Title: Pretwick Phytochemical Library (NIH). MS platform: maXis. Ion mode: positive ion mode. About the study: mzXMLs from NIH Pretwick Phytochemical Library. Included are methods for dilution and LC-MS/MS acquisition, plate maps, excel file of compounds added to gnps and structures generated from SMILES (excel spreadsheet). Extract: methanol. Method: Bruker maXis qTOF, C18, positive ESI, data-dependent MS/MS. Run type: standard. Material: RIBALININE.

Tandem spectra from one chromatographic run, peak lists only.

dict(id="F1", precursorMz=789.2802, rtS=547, mz_values=[130.165, 158.957, 164.077, 207.096, 217.080, 226.952, 227.956, 228.961, 233.083, 234.083, 242.930, 251.088, 277.179, 391.268, 546.504, 547.277, 618.410, 719.612, 720.472, 765.825, 785.556, 787.575], intensity_values=[246, 476, 266, 246, 271, 999, 507, 225, 348, 251, 666, 266, 251, 256, 282, 271, 374, 236, 374, 338, 271, 230])

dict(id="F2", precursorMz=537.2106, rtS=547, mz_values=[125.942, 129.987, 135.174, 155.042, 158.980, 162.940, 180.103, 184.892, 199.092, 227.954, 230.934, 267.028, 346.654, 359.032, 371.167, 371.681, 410.364, 470.355, 490.310, 516.928, 533.834, 535.440], intensity_values=[603, 999, 655, 861, 689, 775, 672, 620, 741, 792, 758, 792, 620, 723, 603, 569, 569, 706, 844, 896, 637, 775])

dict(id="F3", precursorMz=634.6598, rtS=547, mz_values=[122.099, 158.965, 159.973, 178.132, 202.861, 226.951, 227.952, 281.109, 283.259, 283.289, 295.128, 393.069, 411.143, 430.906, 430.949, 470.342, 478.788, 533.351, 560.174, 565.139, 598.390, 609.080], intensity_values=[80, 717, 96, 80, 98, 999, 92, 90, 161, 86, 90, 82, 77, 80, 82, 90, 106, 106, 80, 90, 122, 88])

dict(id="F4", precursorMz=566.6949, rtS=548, mz_values=[143.167, 158.965, 162.936, 168.982, 174.041, 215.114, 225.058, 225.109, 226.952, 227.954, 228.881, 244.056, 270.316, 294.935, 297.276, 431.292, 436.965, 563.379, 564.338, 564.379, 564.592, 564.644], intensity_values=[133, 699, 99, 110, 138, 102, 151, 125, 999, 125, 112, 107, 102, 117, 104, 141, 138, 412, 149, 196, 123, 120])

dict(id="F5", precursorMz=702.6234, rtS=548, mz_values=[141.839, 151.859, 158.964, 162.941, 188.104, 198.962, 226.951, 228.961, 252.870, 304.168, 362.927, 429.887, 430.924, 498.899, 502.864, 665.449, 669.461, 670.864, 671.635, 672.925, 687.970, 700.368], intensity_values=[91, 91, 550, 112, 91, 89, 999, 103, 79, 79, 143, 84, 117, 86, 87, 84, 86, 77, 77, 77, 80, 77])

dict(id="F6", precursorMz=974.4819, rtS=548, mz_values=[108.104, 144.846, 158.965, 226.952, 227.958, 273.187, 294.848, 294.941, 333.094, 362.924, 364.924, 371.163, 400.176, 420.216, 430.912, 488.104, 498.900, 542.890, 556.853, 566.890, 894.483, 972.707], intensity_values=[116, 89, 417, 999, 107, 114, 101, 236, 152, 377, 89, 91, 101, 95, 440, 99, 335, 110, 93, 139, 97, 103])

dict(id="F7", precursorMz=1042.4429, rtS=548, mz_values=[158.962, 175.098, 184.889, 226.953, 227.957, 228.950, 294.942, 295.946, 362.927, 363.929, 430.910, 470.221, 477.291, 498.896, 499.924, 565.133, 566.876, 572.331, 643.868, 760.848, 838.839, 973.682], intensity_values=[422, 98, 95, 999, 109, 141, 154, 123, 223, 95, 309, 102, 102, 381, 98, 154, 141, 109, 116, 100, 132, 95])

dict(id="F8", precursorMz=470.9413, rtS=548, mz_values=[109.102, 116.053, 117.058, 128.145, 129.988, 130.990, 146.998, 172.115, 173.113, 174.930, 200.059, 205.986, 284.016, 286.037, 288.015, 329.175, 435.319, 443.232, 455.233, 456.214, 469.302, 469.380], intensity_values=[184, 242, 231, 226, 221, 221, 216, 999, 273, 258, 205, 174, 252, 221, 300, 179, 216, 158, 131, 137, 410, 226])

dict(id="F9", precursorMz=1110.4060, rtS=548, mz_values=[158.964, 216.928, 226.952, 227.958, 242.929, 288.049, 294.936, 306.011, 336.936, 362.925, 364.928, 403.959, 430.912, 469.195, 469.910, 498.908, 532.056, 537.431, 566.882, 702.864, 704.877, 820.774], intensity_values=[441, 225, 999, 198, 261, 185, 463, 189, 203, 594, 189, 180, 432, 207, 211, 288, 198, 180, 400, 198, 185, 207])

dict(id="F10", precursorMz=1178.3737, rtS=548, mz_values=[158.963, 226.952, 242.942, 265.964, 329.247, 362.927, 430.808, 430.914, 496.535, 498.906, 525.315, 537.378, 537.404, 538.391, 566.891, 575.846, 634.876, 702.839, 770.082, 770.855, 919.791, 1013.606], intensity_values=[545, 999, 151, 302, 158, 500, 172, 320, 162, 190, 158, 510, 292, 292, 359, 200, 257, 169, 186, 331, 158, 151])

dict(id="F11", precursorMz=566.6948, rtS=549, mz_values=[138.093, 139.073, 158.963, 159.968, 160.963, 178.980, 180.908, 197.984, 202.796, 226.952, 227.927, 228.953, 235.129, 242.145, 297.276, 438.997, 485.290, 518.608, 541.963, 542.630, 563.371, 564.380], intensity_values=[111, 87, 999, 85, 87, 92, 130, 111, 102, 756, 85, 99, 113, 132, 111, 104, 102, 106, 106, 94, 142, 274])

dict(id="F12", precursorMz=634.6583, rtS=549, mz_values=[102.930, 115.993, 135.005, 158.965, 159.965, 160.850, 204.768, 218.920, 220.936, 221.252, 226.131, 226.951, 229.016, 229.770, 240.960, 381.270, 465.215, 497.098, 566.140, 598.424, 614.027, 631.680], intensity_values=[95, 117, 95, 464, 97, 93, 91, 104, 115, 108, 95, 999, 108, 89, 89, 91, 97, 91, 113, 117, 97, 95])

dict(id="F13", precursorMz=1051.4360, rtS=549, mz_values=[216.916, 226.951, 242.929, 306.885, 333.134, 362.924, 373.945, 378.914, 432.909, 492.437, 498.886, 502.870, 511.431, 532.166, 537.391, 538.397, 538.881, 539.393, 541.432, 543.470, 575.101, 579.151], intensity_values=[41, 56, 38, 43, 37, 45, 42, 44, 36, 42, 37, 36, 38, 40, 999, 364, 40, 182, 44, 36, 36, 40])

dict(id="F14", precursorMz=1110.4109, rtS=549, mz_values=[106.951, 134.908, 158.963, 226.953, 227.957, 228.954, 242.920, 280.036, 294.944, 362.927, 379.465, 430.915, 431.917, 444.192, 498.901, 549.122, 566.888, 567.881, 610.860, 634.849, 634.877, 880.857], intensity_values=[111, 117, 135, 999, 117, 117, 114, 138, 130, 151, 130, 286, 217, 114, 188, 117, 151, 125, 111, 148, 143, 117])

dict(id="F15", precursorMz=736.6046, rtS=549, mz_values=[106.949, 129.992, 133.081, 158.961, 226.950, 227.960, 235.098, 265.969, 265.991, 294.950, 298.870, 329.219, 393.128, 409.144, 538.401, 566.897, 589.103, 671.882, 673.483, 733.272, 733.493, 733.528], intensity_values=[480, 480, 420, 719, 999, 390, 500, 500, 599, 509, 480, 390, 420, 390, 440, 450, 420, 440, 460, 509, 709, 529])

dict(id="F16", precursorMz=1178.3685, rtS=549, mz_values=[102.892, 174.930, 226.955, 236.021, 281.937, 294.944, 338.671, 362.926, 380.435, 388.846, 430.919, 496.397, 498.899, 500.908, 504.894, 537.402, 538.402, 564.828, 566.851, 634.859, 638.868, 702.867], intensity_values=[161, 183, 999, 154, 161, 165, 187, 370, 176, 154, 538, 150, 300, 150, 205, 311, 304, 161, 304, 179, 176, 165])

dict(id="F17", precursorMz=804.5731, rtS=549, mz_values=[115.922, 123.940, 158.965, 162.980, 177.098, 184.073, 202.040, 220.888, 226.950, 260.910, 298.921, 320.862, 332.959, 340.920, 354.162, 362.916, 363.925, 395.175, 498.902, 537.387, 737.540, 783.891], intensity_values=[163, 271, 283, 191, 155, 191, 239, 195, 999, 155, 179, 159, 163, 155, 223, 279, 191, 211, 171, 163, 179, 179])

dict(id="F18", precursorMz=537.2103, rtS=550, mz_values=[158.967, 164.901, 177.127, 226.948, 227.114, 228.953, 257.996, 264.889, 270.915, 281.049, 299.983, 318.243, 329.168, 369.208, 370.221, 484.234, 504.317, 504.349, 508.913, 513.278, 534.354, 535.610], intensity_values=[714, 678, 589, 999, 642, 732, 660, 767, 607, 803, 714, 607, 732, 732, 892, 678, 838, 749, 946, 767, 678, 767])

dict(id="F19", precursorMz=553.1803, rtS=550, mz_values=[129.985, 158.963, 211.038, 220.947, 225.046, 226.949, 283.262, 298.340, 299.356, 320.854, 450.130, 453.947, 465.232, 474.235, 518.830, 519.846, 528.284, 536.338, 550.631, 551.355, 551.419, 551.625], intensity_values=[239, 297, 290, 326, 405, 275, 326, 463, 304, 239, 304, 297, 239, 290, 405, 275, 369, 311, 746, 528, 261, 999])

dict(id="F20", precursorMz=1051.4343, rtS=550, mz_values=[132.897, 226.953, 230.924, 242.919, 243.944, 272.089, 362.908, 367.030, 367.717, 371.166, 436.865, 438.230, 486.523, 536.790, 536.926, 537.394, 538.397, 539.395, 540.379, 542.454, 777.123, 916.836], intensity_values=[34, 33, 25, 49, 47, 28, 33, 26, 32, 29, 26, 26, 27, 26, 27, 999, 415, 124, 53, 26, 26, 30])

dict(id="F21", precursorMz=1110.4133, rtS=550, mz_values=[132.052, 158.968, 175.955, 226.948, 227.958, 294.930, 352.912, 397.068, 430.916, 496.885, 498.896, 498.912, 537.383, 566.880, 634.890, 673.854, 690.515, 692.619, 726.773, 800.759, 1079.007, 1103.769], intensity_values=[151, 159, 159, 999, 170, 265, 147, 147, 439, 155, 188, 162, 151, 221, 144, 177, 151, 155, 162, 188, 140, 140])

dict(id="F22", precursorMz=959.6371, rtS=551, mz_values=[107.049, 174.942, 218.926, 226.953, 310.999, 325.219, 342.307, 388.846, 404.920, 442.243, 507.828, 537.401, 538.405, 539.380, 634.873, 647.084, 667.797, 672.486, 769.673, 796.770, 801.136, 956.585], intensity_values=[393, 500, 336, 999, 303, 295, 311, 352, 295, 344, 319, 549, 311, 303, 319, 319, 385, 311, 336, 319, 303, 410])

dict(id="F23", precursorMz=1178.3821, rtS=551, mz_values=[122.929, 158.962, 162.964, 189.014, 216.922, 226.953, 260.942, 269.299, 294.938, 324.702, 362.936, 379.220, 393.890, 430.911, 517.412, 537.394, 539.385, 566.930, 620.837, 634.882, 768.779, 1152.228], intensity_values=[376, 357, 253, 234, 350, 999, 344, 266, 292, 298, 279, 227, 285, 389, 240, 714, 234, 272, 234, 260, 246, 363])

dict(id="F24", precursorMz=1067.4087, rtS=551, mz_values=[150.892, 216.931, 226.953, 256.964, 320.865, 369.926, 442.876, 526.835, 534.501, 536.398, 537.380, 538.364, 539.403, 540.411, 551.413, 551.421, 552.395, 553.369, 556.398, 558.470, 592.823, 677.222], intensity_values=[330, 466, 898, 330, 339, 339, 339, 356, 356, 432, 965, 339, 364, 347, 483, 618, 711, 999, 347, 356, 618, 364])

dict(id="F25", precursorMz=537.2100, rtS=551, mz_values=[113.891, 128.951, 130.158, 156.062, 158.959, 163.931, 188.227, 235.010, 242.932, 274.261, 282.315, 324.803, 373.864, 415.181, 429.752, 485.422, 499.333, 513.274, 515.739, 534.142, 534.382, 534.437], intensity_values=[890, 708, 926, 763, 944, 563, 727, 654, 854, 545, 817, 563, 472, 618, 999, 781, 672, 999, 454, 926, 690, 672])

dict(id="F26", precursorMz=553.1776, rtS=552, mz_values=[131.995, 158.965, 177.119, 226.949, 239.135, 283.256, 286.140, 298.327, 298.358, 313.197, 329.703, 354.656, 369.207, 421.229, 527.964, 528.298, 531.381, 550.088, 550.631, 551.232, 551.424, 551.636], intensity_values=[453, 484, 618, 391, 319, 319, 474, 340, 463, 463, 360, 330, 360, 309, 433, 505, 577, 453, 711, 319, 453, 999])

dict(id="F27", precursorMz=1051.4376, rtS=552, mz_values=[226.954, 369.203, 434.850, 442.857, 537.394, 537.607, 538.397, 539.395, 540.376, 540.421, 541.752], intensity_values=[48, 22, 21, 22, 999, 21, 263, 155, 32, 24, 21])

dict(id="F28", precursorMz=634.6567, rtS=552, mz_values=[122.101, 133.044, 142.941, 143.127, 158.966, 159.970, 184.889, 185.079, 193.158, 206.889, 226.953, 227.970, 252.887, 272.891, 309.236, 311.284, 336.846, 363.933, 409.092, 521.296, 616.333, 632.451], intensity_values=[150, 175, 137, 147, 999, 140, 112, 124, 175, 191, 734, 102, 172, 160, 105, 118, 96, 99, 124, 118, 150, 150])

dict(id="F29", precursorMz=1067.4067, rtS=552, mz_values=[135.005, 226.950, 242.929, 281.156, 282.938, 294.930, 303.915, 320.862, 388.862, 477.317, 537.380, 537.616, 538.401, 539.385, 551.399, 552.403, 553.138, 553.367, 555.366, 556.365, 581.145, 877.865], intensity_values=[256, 175, 232, 189, 218, 251, 232, 199, 185, 185, 303, 189, 426, 189, 294, 294, 170, 999, 365, 194, 256, 180])

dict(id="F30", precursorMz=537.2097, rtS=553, mz_values=[119.950, 128.950, 158.965, 162.056, 199.091, 213.151, 225.117, 226.952, 233.006, 255.184, 267.018, 281.042, 304.970, 335.936, 369.214, 379.239, 398.990, 454.965, 457.652, 464.378, 513.278, 528.137], intensity_values=[458, 541, 624, 583, 555, 458, 999, 472, 555, 486, 597, 638, 486, 763, 707, 597, 597, 444, 527, 486, 777, 597])
